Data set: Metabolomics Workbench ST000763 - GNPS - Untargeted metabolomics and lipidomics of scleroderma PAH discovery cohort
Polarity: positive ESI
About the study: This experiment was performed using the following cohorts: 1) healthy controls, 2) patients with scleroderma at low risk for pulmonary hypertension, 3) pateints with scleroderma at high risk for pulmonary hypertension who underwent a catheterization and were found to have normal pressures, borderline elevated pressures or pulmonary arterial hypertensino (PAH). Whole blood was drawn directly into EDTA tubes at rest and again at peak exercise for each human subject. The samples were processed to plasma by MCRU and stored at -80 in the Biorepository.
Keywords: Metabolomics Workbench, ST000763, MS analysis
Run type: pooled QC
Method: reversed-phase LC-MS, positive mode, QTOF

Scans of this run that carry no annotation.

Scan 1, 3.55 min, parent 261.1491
strong (>30%): 98.975 99.978 141.003 158.996 160.034
medium (5-30%): 71.954 88.111 140.005 141.042 157.017 159.032 159.997 201.031 201.050 220.057 226.178
weak (<5%): 54.987 89.077 96.995 97.994 99.014 141.028 148.088 148.114 159.026 159.915 160.005 160.070 177.066 201.063 244.137

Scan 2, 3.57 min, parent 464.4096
strong (>30%): 74.098 165.090 429.092 429.369 447.284
medium (5-30%): 181.026 341.017 447.098
weak (<5%): 59.064 69.068 83.086 84.084 88.115 100.114 109.102 137.096 147.067 171.140 179.107 197.113 205.123 207.036 223.061 225.040 267.265 324.988 343.016 365.221 381.213 415.024 415.057 429.193 431.094 446.379 447.337 447.382

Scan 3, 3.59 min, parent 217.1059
strong (>30%): 98.974 118.088 173.079 217.102
medium (5-30%): 88.078 133.062 155.072 157.060 158.017
weak (<5%): 58.078 199.149

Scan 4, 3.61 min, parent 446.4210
strong (>30%): 383.352 428.363
medium (5-30%): 109.099 164.082 165.089 166.093 365.344 401.338 401.366 446.422
weak (<5%): 88.111 95.087 100.116 127.111 136.095 183.108 217.121 405.231 405.312 429.273 429.376

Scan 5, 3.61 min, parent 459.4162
strong (>30%): 59.063 459.418
medium (5-30%): 69.046 88.113 100.112 147.035 376.186 403.229
weak (<5%): 179.110

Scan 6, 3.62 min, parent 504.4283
strong (>30%): 428.368 446.370
medium (5-30%): 59.062 88.075 100.114 133.068 165.087 444.281 486.392 487.283
weak (<5%): 88.112 105.066 145.106 149.025 165.098 185.139 187.147 324.219 337.218 353.203 365.241 391.289 421.244 469.373

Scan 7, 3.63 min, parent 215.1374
strong (>30%): 113.952 154.976 173.130 198.132
medium (5-30%): 59.065 69.961 71.943 89.038 113.037 127.084 128.086 131.077 131.083 131.961 154.930 155.074 155.983 173.094
weak (<5%): 54.943 85.043 86.061 88.111 155.083

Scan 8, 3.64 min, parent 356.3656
strong (>30%): 59.063 100.113
medium (5-30%): 88.116 102.091 133.094 165.086 167.098 185.128 227.132 229.159 249.186 253.141 314.176 339.196 339.245
weak (<5%): 55.055 83.085 84.088 88.112 91.054 100.077 102.128 121.068 227.115 239.146 251.167 256.164 297.156

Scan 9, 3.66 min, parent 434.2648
strong (>30%): 211.074 361.182 417.158 417.244 434.265
medium (5-30%): 89.066 118.038 211.102 237.074 305.116 305.129 350.192 352.209 352.224 399.313 399.338 417.222 417.274
weak (<5%): 100.112 100.120 118.051 207.098 229.007 350.147 351.165 351.191 392.199 393.301

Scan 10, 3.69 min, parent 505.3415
strong (>30%): 505.339
medium (5-30%): 59.062 447.381
weak (<5%): 59.088 100.114 120.089 133.063 188.155 262.939 338.207 429.372

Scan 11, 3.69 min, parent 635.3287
strong (>30%): 635.324
medium (5-30%): 467.138 523.199 579.263
weak (<5%): 59.063 163.111 215.151 219.173 223.050 241.194 271.201 271.214 279.113 335.187 353.183 361.098 411.094 573.195 633.313

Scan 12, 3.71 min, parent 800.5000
strong (>30%): 800.491
weak (<5%): 59.064 100.113 149.018 391.263 392.301 393.290 393.298 530.183 738.387 740.350 740.383 740.418 756.263 765.425 782.432 782.555

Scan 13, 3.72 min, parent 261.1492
strong (>30%): 98.977 99.979 140.000 141.004 158.999 160.043
medium (5-30%): 88.112 99.993 141.036 159.026 159.999 178.095 201.017 201.067 201.079 219.125 244.159

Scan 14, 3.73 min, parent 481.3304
strong (>30%): 327.291 421.271 463.325 481.332
medium (5-30%): 85.101 88.114 167.076 169.025
weak (<5%): 113.001 123.114 428.353 446.366

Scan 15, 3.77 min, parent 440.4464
strong (>30%): 100.110 405.367 423.357 423.377
medium (5-30%): 88.112 101.110 353.203 358.313 363.321 405.333 423.240 423.296
weak (<5%): 59.062 74.099 102.128 180.979 345.317 405.390

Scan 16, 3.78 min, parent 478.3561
strong (>30%): 88.113
medium (5-30%): 88.077
weak (<5%): 100.111 391.284

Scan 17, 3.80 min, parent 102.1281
strong (>30%): 60.048 102.129
medium (5-30%): 58.068 60.084 74.098
weak (<5%): 57.071 61.069 72.084 84.086

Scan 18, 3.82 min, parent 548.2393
strong (>30%): 217.123 291.146 548.235
medium (5-30%): 117.036 133.022 159.079 175.061 175.074 191.053 267.005 355.071 531.208 531.280 531.436
weak (<5%): 100.115 119.088 133.095 204.982 249.086 263.208 355.054 453.344 489.241 531.270

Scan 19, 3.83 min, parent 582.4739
strong (>30%): 582.468
medium (5-30%): 88.077 88.112 403.305 546.487 565.385
weak (<5%): 100.114 203.108 239.230 279.234 328.286 385.293 406.375 433.400 483.313 490.345 502.337 546.387 547.480 564.392

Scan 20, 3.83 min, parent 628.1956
strong (>30%): 355.070 371.101 445.119 628.194
medium (5-30%): 207.032 223.062 266.998 281.050 297.083 341.017 429.085 593.158
weak (<5%): 73.048 147.065 149.045 241.073 265.018 339.039 389.113 611.168

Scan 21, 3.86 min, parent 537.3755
strong (>30%): 385.295 403.307 537.377
medium (5-30%): 88.115 119.082 147.059 281.050 282.050 400.043 438.260 438.328 504.109 519.438 520.149 520.413
weak (<5%): 59.058 59.066 69.032 71.085 81.037 85.028 85.034 100.111 109.103 129.050 129.060 137.129 184.072 236.139 239.242 327.968 416.046 436.172 519.361 520.130

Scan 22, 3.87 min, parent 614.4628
strong (>30%): 614.459
medium (5-30%): 177.090 415.234
weak (<5%): 100.113 119.085 133.063 133.083 263.235 279.146 279.234 281.006 281.245 297.245 309.184 317.274 429.234 489.079 493.347 554.187 555.156 569.385 579.371 579.487 597.332 597.400 597.453 597.504

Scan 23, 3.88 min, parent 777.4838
strong (>30%): 777.487
medium (5-30%): 179.108 219.173 592.256 616.189 618.188 648.320 673.391 695.387 704.380 717.334 717.366 742.435 759.498 760.446
weak (<5%): 100.113 163.110 184.068 306.108 326.261 346.183 414.302 468.214 524.273 524.287 617.152 617.182 642.364 648.366 704.414 715.279 716.359 717.111 717.398 717.420 759.594

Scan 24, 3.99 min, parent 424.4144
strong (>30%): 100.113 424.416
medium (5-30%): 83.088 239.146 325.287 407.344
weak (<5%): 55.059 88.114 89.059 133.087 208.168 254.157 325.327 406.376

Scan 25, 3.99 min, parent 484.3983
strong (>30%): 484.400
medium (5-30%): 123.120 323.227 383.247 449.455 467.410
weak (<5%): 88.108 159.118 271.245 364.269 385.244 411.277 466.207

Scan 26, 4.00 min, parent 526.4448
strong (>30%): 88.113 526.445
medium (5-30%): 88.079 100.114 327.202 341.202 473.432 491.433 509.400
weak (<5%): 59.064 89.060 102.125 103.041 133.064 133.091 177.118 283.171 473.464 509.345

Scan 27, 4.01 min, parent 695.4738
strong (>30%): 219.175 580.539 678.441 695.474
medium (5-30%): 100.109 242.110 269.098 404.229 575.326 635.172 635.387 635.441
weak (<5%): 59.062 184.071 237.111 460.273 489.184

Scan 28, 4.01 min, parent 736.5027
strong (>30%): 736.508
medium (5-30%): 100.113 184.073
weak (<5%): 59.062 329.012 614.729 676.214 719.485

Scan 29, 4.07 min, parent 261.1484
strong (>30%): 98.975 140.001 160.031
medium (5-30%): 99.977 100.113 141.011 141.032 156.067 159.000 159.034 159.996 160.001 201.059 220.094 244.119
weak (<5%): 141.000 200.065

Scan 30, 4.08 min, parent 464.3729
strong (>30%): 74.097 464.374
medium (5-30%): 281.054 355.069 447.129
weak (<5%): 88.110 100.116 180.098 207.027 266.995 341.014 365.278 381.175 417.324 429.374 446.379 447.370
